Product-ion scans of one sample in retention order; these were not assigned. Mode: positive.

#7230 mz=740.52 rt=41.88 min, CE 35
[599.51]=100.0

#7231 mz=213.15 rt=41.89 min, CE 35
[181.19]=100.0

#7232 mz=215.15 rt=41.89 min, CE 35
[183.10]=100.0

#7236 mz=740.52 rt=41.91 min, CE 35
[599.49]=100.0

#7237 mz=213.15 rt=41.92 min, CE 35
[181.16]=100.0

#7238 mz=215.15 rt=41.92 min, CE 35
[183.10]=100.0

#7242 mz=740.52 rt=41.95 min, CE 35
[599.50]=100.0

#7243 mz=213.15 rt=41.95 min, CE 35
[181.12]=100.0

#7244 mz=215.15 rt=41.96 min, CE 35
[183.08]=100.0

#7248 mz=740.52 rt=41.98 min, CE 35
[599.48]=100.0

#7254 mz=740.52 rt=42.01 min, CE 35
[599.45]=100.0

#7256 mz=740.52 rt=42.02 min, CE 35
[600.48]=12.2|[599.48]=100.0

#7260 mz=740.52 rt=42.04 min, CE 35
[599.49]=100.0

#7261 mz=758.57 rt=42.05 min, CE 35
[742.16]=28.3|[741.48]=28.4|[629.81]=17.3|[618.71]=29.5|[617.64]=27.3|[604.56]=20.1|[590.60]=27.5|[567.41]=13.9|[557.48]=16.3|[551.38]=21.7|[533.44]=19.4|[504.48]=38.5|[503.68]=27.9|[502.80]=78.3|[501.99]=27.1|[497.51]=100.0|[496.56]=19.9|[479.50]=32.7|[478.57]=21.3|[418.01]=13.5|[397.35]=19.0|[369.23]=14.5

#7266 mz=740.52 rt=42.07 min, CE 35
[599.46]=100.0

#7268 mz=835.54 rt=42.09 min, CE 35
[818.45]=75.9|[817.37]=100.0|[800.49]=18.0|[791.59]=15.5|[790.77]=28.5|[789.23]=14.2|[782.44]=22.8|[746.45]=24.5|[693.66]=32.3|[692.73]=29.5|[592.46]=87.9|[591.48]=42.7|[575.57]=14.0|[574.55]=87.1|[573.48]=50.8|[562.42]=30.8|[561.30]=31.9|[539.20]=33.8|[336.28]=15.8|[335.42]=44.5|[314.36]=25.0|[313.51]=57.0

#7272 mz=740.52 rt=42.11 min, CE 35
[599.50]=100.0

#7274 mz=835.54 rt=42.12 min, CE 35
[818.30]=100.0|[817.47]=36.9|[803.60]=16.2|[800.62]=16.9|[799.59]=19.5|[782.65]=32.0|[746.56]=15.1|[710.10]=14.0|[693.87]=47.7|[692.87]=42.1|[691.85]=19.8|[592.40]=63.7|[591.34]=56.2|[574.59]=81.8|[573.45]=26.6|[562.45]=19.0|[561.31]=34.9|[540.48]=24.7|[336.34]=38.6|[335.34]=26.4|[314.52]=17.7|[313.35]=40.3

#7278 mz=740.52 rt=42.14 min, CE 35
[599.45]=100.0

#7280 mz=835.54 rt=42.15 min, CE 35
[818.27]=100.0|[817.15]=48.4|[800.54]=31.4|[799.67]=22.3|[791.18]=13.1|[790.02]=17.8|[782.49]=16.6|[693.49]=47.0|[692.75]=29.5|[691.82]=15.7|[663.41]=19.3|[592.32]=72.8|[591.40]=26.8|[574.56]=71.4|[573.34]=15.2|[562.28]=28.9|[561.41]=21.3|[370.46]=13.7|[336.41]=20.4|[335.41]=13.3|[314.50]=20.7|[313.37]=24.8

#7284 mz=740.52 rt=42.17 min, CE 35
[599.47]=100.0

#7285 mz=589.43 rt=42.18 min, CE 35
[569.48]=17.4|[497.43]=100.0|[496.43]=13.2|[483.53]=4.3|[431.46]=9.5|[405.46]=4.6|[381.47]=5.5|[225.17]=11.6

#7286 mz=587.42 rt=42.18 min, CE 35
[569.59]=6.0|[567.47]=12.3|[495.44]=100.0|[494.57]=9.9|[481.54]=5.7|[429.42]=10.7|[403.52]=5.7|[389.33]=4.4|[379.47]=4.3|[223.26]=10.7|[209.18]=4.4

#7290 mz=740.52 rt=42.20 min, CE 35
[599.47]=100.0

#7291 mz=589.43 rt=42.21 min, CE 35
[569.46]=16.5|[568.70]=4.1|[497.44]=100.0|[496.58]=16.0|[483.54]=4.7|[431.31]=11.4|[405.36]=6.5|[391.38]=5.2|[381.43]=4.5|[225.22]=12.1

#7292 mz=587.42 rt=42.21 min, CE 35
[569.47]=5.8|[567.42]=14.3|[495.37]=100.0|[481.50]=5.6|[429.42]=8.2|[403.44]=4.5|[379.32]=4.4|[225.20]=4.4|[223.17]=11.4

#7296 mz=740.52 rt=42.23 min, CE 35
[599.50]=100.0

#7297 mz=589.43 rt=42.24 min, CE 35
[569.52]=16.6|[568.60]=4.4|[497.48]=100.0|[496.63]=17.5|[483.55]=5.0|[431.50]=11.5|[405.45]=5.3|[391.37]=4.2|[381.34]=4.4|[225.25]=11.0

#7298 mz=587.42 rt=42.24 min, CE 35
[569.43]=6.5|[567.55]=11.1|[495.39]=100.0|[481.46]=5.1|[429.31]=10.6|[403.42]=7.5|[379.37]=4.0|[223.17]=8.7

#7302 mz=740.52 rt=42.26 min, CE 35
[599.52]=100.0

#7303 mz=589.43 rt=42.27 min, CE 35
[569.46]=20.1|[568.51]=5.6|[497.45]=100.0|[496.65]=41.1|[495.45]=6.4|[483.53]=6.7|[431.44]=11.1|[430.45]=4.1|[405.45]=5.0|[391.50]=4.9|[381.37]=6.8|[368.35]=4.2|[225.23]=13.2

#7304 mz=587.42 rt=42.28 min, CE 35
[569.54]=6.3|[567.38]=13.5|[495.33]=100.0|[481.48]=5.5|[429.50]=8.3|[403.45]=4.6|[389.40]=4.1|[379.37]=4.1|[223.15]=10.0

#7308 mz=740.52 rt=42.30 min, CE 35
[599.44]=100.0

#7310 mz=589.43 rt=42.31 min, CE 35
[569.56]=15.6|[568.79]=7.1|[497.47]=100.0|[496.63]=24.8|[483.45]=5.2|[431.46]=9.2|[405.48]=5.2|[391.46]=5.3|[381.34]=6.0|[291.20]=4.3|[225.29]=12.0

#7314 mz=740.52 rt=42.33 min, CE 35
[599.46]=100.0

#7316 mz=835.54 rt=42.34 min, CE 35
[818.38]=100.0|[817.66]=65.9|[816.74]=26.1|[800.34]=13.6|[799.25]=12.4|[790.58]=14.0|[693.76]=16.0|[692.83]=19.8|[691.67]=14.4|[663.66]=13.3|[592.40]=67.9|[591.38]=23.5|[575.53]=17.9|[574.44]=73.5|[573.36]=23.5|[562.31]=30.1|[561.24]=52.2|[539.41]=22.2|[336.55]=20.1|[335.29]=21.8|[314.54]=27.6|[313.37]=34.2

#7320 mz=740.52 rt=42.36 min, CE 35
[599.46]=100.0

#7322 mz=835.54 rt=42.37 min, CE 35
[818.44]=100.0|[817.78]=62.3|[800.65]=11.9|[799.92]=34.6|[775.49]=11.9|[764.49]=15.2|[746.34]=20.1|[693.49]=11.6|[692.67]=40.0|[663.60]=13.1|[592.47]=68.6|[591.67]=33.3|[575.54]=13.1|[574.53]=86.1|[573.35]=16.5|[562.28]=25.4|[561.33]=19.4|[540.34]=14.8|[335.27]=14.1|[314.39]=20.2|[313.44]=30.8|[261.19]=13.3

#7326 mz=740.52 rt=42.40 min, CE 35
[599.51]=100.0

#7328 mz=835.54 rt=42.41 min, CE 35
[818.25]=100.0|[817.10]=45.5|[800.63]=21.6|[775.46]=15.1|[764.34]=12.0|[746.22]=11.1|[693.20]=32.7|[691.99]=12.8|[663.62]=15.8|[662.66]=10.4|[592.47]=42.2|[591.41]=36.5|[575.48]=10.7|[574.55]=50.3|[573.52]=27.5|[562.37]=29.2|[561.19]=28.4|[551.34]=10.8|[539.31]=11.9|[335.57]=27.1|[314.33]=14.9|[313.26]=21.6

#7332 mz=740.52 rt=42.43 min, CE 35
[599.46]=100.0

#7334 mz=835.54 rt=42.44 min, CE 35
[818.35]=100.0|[817.10]=37.7|[800.46]=34.6|[799.31]=11.6|[790.85]=28.7|[789.33]=11.6|[782.83]=11.8|[693.58]=24.6|[692.85]=22.7|[691.77]=11.1|[592.48]=37.3|[591.36]=19.9|[574.59]=59.5|[573.50]=33.1|[562.37]=19.7|[561.45]=13.6|[539.18]=20.1|[336.24]=24.7|[335.30]=20.5|[314.45]=28.7|[313.26]=21.8|[261.29]=14.2

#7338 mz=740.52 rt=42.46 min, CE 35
[599.49]=100.0

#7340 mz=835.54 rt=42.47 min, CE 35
[818.36]=97.9|[817.39]=84.1|[800.32]=37.2|[799.43]=19.1|[789.53]=14.1|[693.53]=42.3|[692.76]=33.9|[691.63]=34.6|[663.61]=29.0|[592.31]=100.0|[591.38]=60.0|[575.46]=14.3|[574.49]=93.3|[573.44]=43.8|[562.26]=44.3|[561.27]=32.3|[539.27]=37.7|[336.33]=32.9|[335.35]=38.6|[314.38]=36.6|[313.42]=49.2|[261.33]=22.1

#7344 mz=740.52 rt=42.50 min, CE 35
[599.48]=100.0

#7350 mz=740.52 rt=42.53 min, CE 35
[599.48]=100.0

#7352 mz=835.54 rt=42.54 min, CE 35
[818.29]=100.0|[817.25]=43.6|[800.58]=25.7|[799.48]=15.8|[789.77]=12.8|[782.50]=14.1|[693.69]=19.8|[692.66]=36.5|[691.76]=21.1|[663.33]=24.0|[592.27]=57.2|[591.32]=33.4|[574.39]=59.2|[573.59]=20.6|[562.43]=22.2|[561.46]=28.5|[540.50]=26.5|[539.34]=23.9|[335.42]=14.3|[317.29]=16.2|[314.31]=21.0|[313.38]=42.1

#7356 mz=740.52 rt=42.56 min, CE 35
[599.46]=100.0

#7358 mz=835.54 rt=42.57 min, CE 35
[818.54]=100.0|[817.94]=54.2|[817.20]=61.5|[800.53]=41.9|[746.23]=24.3|[694.34]=16.9|[693.65]=22.5|[692.78]=34.8|[663.89]=21.7|[592.41]=73.8|[591.30]=53.8|[579.53]=21.7|[574.53]=82.6|[573.51]=57.3|[562.40]=21.7|[561.39]=46.7|[540.27]=24.1|[539.41]=32.1|[336.30]=20.2|[335.42]=35.5|[314.51]=25.2|[313.33]=61.0

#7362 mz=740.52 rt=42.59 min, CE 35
[599.48]=100.0

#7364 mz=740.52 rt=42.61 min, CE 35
[600.57]=12.6|[599.53]=100.0

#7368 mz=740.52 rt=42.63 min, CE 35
[599.46]=100.0

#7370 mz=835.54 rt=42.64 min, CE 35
[818.34]=100.0|[817.54]=54.6|[816.70]=23.9|[800.52]=45.9|[799.62]=15.6|[693.54]=38.5|[692.35]=29.7|[663.37]=17.7|[592.24]=79.9|[591.21]=49.4|[574.49]=78.6|[573.44]=69.2|[562.34]=23.9|[561.38]=15.8|[540.29]=14.9|[539.33]=33.4|[487.21]=14.5|[336.47]=17.1|[335.34]=28.5|[314.46]=19.1|[313.36]=37.1|[261.29]=21.6

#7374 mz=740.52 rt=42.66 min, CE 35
[599.47]=100.0

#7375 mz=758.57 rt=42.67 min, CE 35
[742.43]=40.7|[741.69]=38.1|[713.96]=31.7|[662.38]=15.0|[658.08]=18.3|[647.62]=22.2|[629.33]=19.4|[619.58]=38.9|[576.46]=38.7|[575.42]=48.9|[569.32]=16.2|[521.74]=37.6|[504.85]=56.7|[503.33]=77.5|[498.57]=15.9|[497.49]=75.4|[496.39]=65.4|[494.93]=15.7|[479.39]=50.6|[478.41]=100.0|[453.23]=17.0|[440.16]=32.0

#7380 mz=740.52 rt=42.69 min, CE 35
[599.46]=100.0

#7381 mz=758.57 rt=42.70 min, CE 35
[742.56]=45.5|[701.52]=15.7|[662.55]=46.2|[659.67]=18.4|[641.42]=32.1|[619.64]=23.0|[616.53]=20.0|[535.60]=46.0|[521.29]=24.2|[520.61]=42.7|[504.53]=23.4|[503.57]=52.0|[502.76]=48.3|[498.41]=21.0|[497.38]=100.0|[496.48]=71.4|[479.56]=44.1|[478.47]=47.0|[466.39]=33.3|[390.61]=23.7|[381.54]=15.6|[283.23]=15.2

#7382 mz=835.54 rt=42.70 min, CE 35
[818.30]=100.0|[817.41]=41.3|[803.32]=9.5|[800.48]=16.6|[799.59]=13.4|[791.82]=17.9|[790.70]=16.7|[782.36]=11.0|[710.84]=9.8|[693.99]=18.8|[692.87]=24.5|[691.80]=12.8|[592.32]=64.8|[591.30]=22.2|[574.50]=42.1|[573.55]=11.2|[562.39]=27.2|[561.39]=22.4|[336.44]=14.5|[335.13]=22.2|[314.32]=16.2|[313.41]=25.1

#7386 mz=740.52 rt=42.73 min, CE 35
[599.44]=100.0

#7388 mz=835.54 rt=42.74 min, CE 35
[818.38]=100.0|[817.37]=45.9|[800.11]=36.9|[789.79]=11.5|[782.72]=11.6|[746.34]=17.5|[711.72]=20.7|[693.61]=24.6|[692.70]=37.0|[691.77]=22.6|[671.40]=11.8|[592.32]=51.2|[591.30]=27.8|[575.66]=9.8|[574.60]=67.4|[573.60]=24.1|[562.42]=25.5|[561.35]=17.8|[523.73]=10.8|[336.48]=15.2|[314.33]=15.4|[313.32]=38.1

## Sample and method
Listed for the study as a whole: Medicago truncatula, blank sample
Instrument: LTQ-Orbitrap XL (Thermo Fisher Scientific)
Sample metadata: tissue: shoot; treatment: 18O-labeled; organism: Medicago truncatula; cultivar: Jemalong A17
Dataset: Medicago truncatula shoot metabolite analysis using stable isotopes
